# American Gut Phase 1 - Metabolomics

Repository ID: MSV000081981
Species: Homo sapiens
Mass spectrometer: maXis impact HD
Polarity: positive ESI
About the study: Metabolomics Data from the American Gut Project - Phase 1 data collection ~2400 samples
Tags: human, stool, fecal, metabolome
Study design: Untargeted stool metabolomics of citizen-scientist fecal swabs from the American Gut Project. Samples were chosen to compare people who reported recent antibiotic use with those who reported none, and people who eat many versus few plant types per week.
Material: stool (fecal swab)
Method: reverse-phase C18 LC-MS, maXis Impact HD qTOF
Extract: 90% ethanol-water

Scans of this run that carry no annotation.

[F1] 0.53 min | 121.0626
78.979:6
84.958:5
91.052:6
92.047:5
93.072:6
94.066:6
96.993:10
103.059:7
121.064:100

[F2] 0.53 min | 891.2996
152.008:13
266.104:11
363.128:16
367.124:13
391.082:22
506.892:11
539.195:100
540.208:34
541.213:17
891.298:49

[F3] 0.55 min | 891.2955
167.092:13
198.130:9
363.129:21
375.095:14
479.175:14
521.184:19
539.194:100
540.195:24
541.214:27
891.300:90

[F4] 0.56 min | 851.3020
111.042:20
129.052:20
147.068:23
159.063:31
177.075:100
287.115:29
317.087:16
319.108:17
323.137:31
367.129:67

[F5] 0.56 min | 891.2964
87.046:16
213.042:10
295.197:9
363.127:16
375.097:9
479.191:12
539.192:84
540.193:29
541.204:36
891.290:100

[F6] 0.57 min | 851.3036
87.043:57
129.053:19
147.066:30
159.065:33
177.074:45
178.083:22
273.095:22
287.112:33
323.134:58
367.124:100

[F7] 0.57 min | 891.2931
145.051:7
213.035:11
375.090:17
393.131:6
521.185:8
539.198:100
540.201:13
541.206:20
542.217:8
891.297:54

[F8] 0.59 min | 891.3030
87.042:10
363.134:13
375.094:11
479.176:15
521.179:10
539.095:8
539.193:95
540.192:27
819.590:8
891.297:100

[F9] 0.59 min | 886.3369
145.049:10
147.063:10
159.066:27
173.042:11
177.077:23
213.039:12
287.108:10
367.122:17
539.194:100
540.196:20

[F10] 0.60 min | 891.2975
177.079:13
367.124:16
375.097:10
375.124:10
479.177:9
539.193:100
540.197:19
541.209:30
542.207:10
891.293:90

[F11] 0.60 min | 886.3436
159.067:20
177.076:38
237.079:11
240.085:16
337.125:13
363.123:18
367.123:17
479.180:17
539.194:100
540.195:24

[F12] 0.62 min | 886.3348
87.042:13
127.038:9
145.053:11
159.064:24
177.077:11
191.054:11
367.122:11
479.180:13
539.195:100
540.197:14

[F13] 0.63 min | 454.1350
161.042:7
191.059:7
214.071:8
261.071:7
278.082:100
279.091:12
366.216:8
436.120:11
451.121:7
454.137:26

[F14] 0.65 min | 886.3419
87.046:10
159.065:8
177.077:27
287.112:8
363.127:8
367.120:28
479.178:8
539.193:100
852.293:7
886.330:9

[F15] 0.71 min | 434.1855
154.049:8
169.096:7
170.999:11
201.068:14
272.146:7
374.175:7
375.149:10
392.178:7
416.176:7
434.189:100

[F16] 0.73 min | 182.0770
97.968:34
105.931:8
113.962:11
141.960:43
155.975:8
158.976:21
159.969:39
165.053:8
177.979:8
182.080:100

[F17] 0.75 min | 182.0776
90.053:10
97.967:11
98.948:12
111.970:11
113.963:9
141.959:37
157.009:12
159.971:24
170.057:11
182.079:100

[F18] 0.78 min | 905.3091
145.053:19
159.069:14
389.097:17
396.046:12
415.068:13
539.197:100
540.197:19
541.195:26
902.367:16
905.307:62

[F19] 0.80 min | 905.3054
87.044:17
159.077:15
389.112:24
479.183:16
494.085:12
539.196:100
540.181:17
541.181:14
885.388:12
905.306:65

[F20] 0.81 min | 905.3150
187.061:13
213.039:36
389.111:34
435.144:14
461.105:14
479.168:20
539.195:100
540.197:19
541.202:21
905.307:80

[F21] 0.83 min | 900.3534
177.072:13
308.147:15
353.141:12
367.132:16
389.104:17
479.173:14
539.199:100
541.216:12
674.048:12
900.352:14

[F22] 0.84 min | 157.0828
84.044:8
97.010:7
106.989:22
110.061:9
124.999:6
129.066:6
133.975:6
139.038:9
144.031:8
157.084:100

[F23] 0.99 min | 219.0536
82.984:21
98.059:22
109.067:20
146.045:24
168.127:22
185.121:19
191.063:20
197.053:27
198.111:26
217.102:100

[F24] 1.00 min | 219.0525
133.024:26
152.929:21
165.045:28
167.036:25
167.085:29
176.933:27
188.044:31
189.042:40
203.058:23
217.105:100

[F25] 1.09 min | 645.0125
194.997:58
248.921:58
287.033:58
376.155:63
387.972:100
412.146:67
413.035:70
481.204:74
528.073:91
645.012:100

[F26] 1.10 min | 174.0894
126.972:5
132.000:7
138.052:7
142.017:8
142.038:8
150.013:9
156.009:16
169.049:6
172.018:7
174.092:100

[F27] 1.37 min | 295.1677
81.036:21
150.090:8
156.072:10
246.001:9
255.094:9
263.069:10
265.026:9
270.997:13
278.997:11
295.164:100

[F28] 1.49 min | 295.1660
102.093:15
116.071:10
174.923:10
182.080:8
235.128:10
245.059:8
251.084:8
252.918:9
277.050:12
295.167:100

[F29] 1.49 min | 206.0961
132.081:12
135.045:5
142.068:8
143.066:7
144.080:8
146.061:28
159.089:13
170.060:9
188.071:100
189.072:10

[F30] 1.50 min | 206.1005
118.063:12
130.063:8
140.050:6
143.075:21
144.079:14
146.060:44
147.062:6
170.058:16
188.069:100
189.072:18
